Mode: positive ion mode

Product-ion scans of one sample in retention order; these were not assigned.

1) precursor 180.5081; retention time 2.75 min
mass/charge | Intensity
:-: | :-:
113.964 | 38
116.932 | 61
122.947 | 39
134.942 | 95
140.959 | 54
143.038 | 40
152.953 | 46
155.010 | 43
162.057 | 46
176.984 | 100

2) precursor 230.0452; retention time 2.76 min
mass/charge | Intensity
:-: | :-:
97.994 | 33
101.948 | 38
108.998 | 34
141.022 | 77
159.035 | 96
177.046 | 100
188.114 | 34
194.910 | 38
201.063 | 38
209.950 | 34

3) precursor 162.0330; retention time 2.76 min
mass/charge | Intensity
:-: | :-:
88.953 | 46
97.958 | 19
116.052 | 26
124.975 | 33
133.980 | 100
134.944 | 47
142.986 | 23
144.047 | 37
145.051 | 24
146.062 | 24

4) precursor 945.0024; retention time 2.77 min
mass/charge | Intensity
:-: | :-:
283.111 | 47
535.242 | 42
666.864 | 53
686.093 | 56
766.763 | 40
771.404 | 73
783.156 | 66
809.783 | 35
819.280 | 46
945.010 | 100

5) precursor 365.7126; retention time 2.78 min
mass/charge | Intensity
:-: | :-:
129.101 | 100
162.060 | 58
166.092 | 66
173.099 | 67
215.041 | 60
279.892 | 58
281.202 | 61
303.899 | 61
309.339 | 65
329.410 | 63

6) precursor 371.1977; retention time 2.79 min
mass/charge | Intensity
:-: | :-:
129.105 | 13
180.033 | 10
183.095 | 10
238.905 | 10
259.918 | 10
266.930 | 10
311.171 | 11
350.879 | 13
354.892 | 12
371.195 | 100

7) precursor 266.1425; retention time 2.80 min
mass/charge | Intensity
:-: | :-:
120.083 | 100
134.945 | 78
137.074 | 63
141.027 | 70
156.934 | 57
159.033 | 91
176.899 | 54
180.103 | 83
203.081 | 58
220.134 | 87

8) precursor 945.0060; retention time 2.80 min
mass/charge | Intensity
:-: | :-:
138.055 | 28
236.077 | 30
450.384 | 25
714.000 | 36
716.421 | 28
808.894 | 30
843.721 | 32
894.560 | 30
914.985 | 27
944.995 | 100

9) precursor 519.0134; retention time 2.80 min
mass/charge | Intensity
:-: | :-:
366.109 | 47
390.477 | 56
391.150 | 44
424.489 | 48
429.357 | 51
432.174 | 48
442.487 | 44
451.496 | 100
457.810 | 47
507.512 | 99

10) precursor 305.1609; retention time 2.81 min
mass/charge | Intensity
:-: | :-:
82.905 | 6
140.011 | 7
174.033 | 7
177.903 | 8
203.930 | 9
225.075 | 6
260.915 | 10
263.912 | 12
277.105 | 7
305.162 | 100

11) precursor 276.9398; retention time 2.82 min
mass/charge | Intensity
:-: | :-:
116.933 | 68
120.086 | 56
134.943 | 100
150.057 | 52
152.954 | 64
162.938 | 63
176.901 | 48
177.049 | 53
194.912 | 61
212.919 | 67

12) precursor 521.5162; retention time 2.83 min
mass/charge | Intensity
:-: | :-:
346.131 | 47
363.395 | 46
399.431 | 46
409.086 | 45
436.667 | 47
451.505 | 100
488.472 | 46
498.508 | 68
507.493 | 64
519.230 | 85
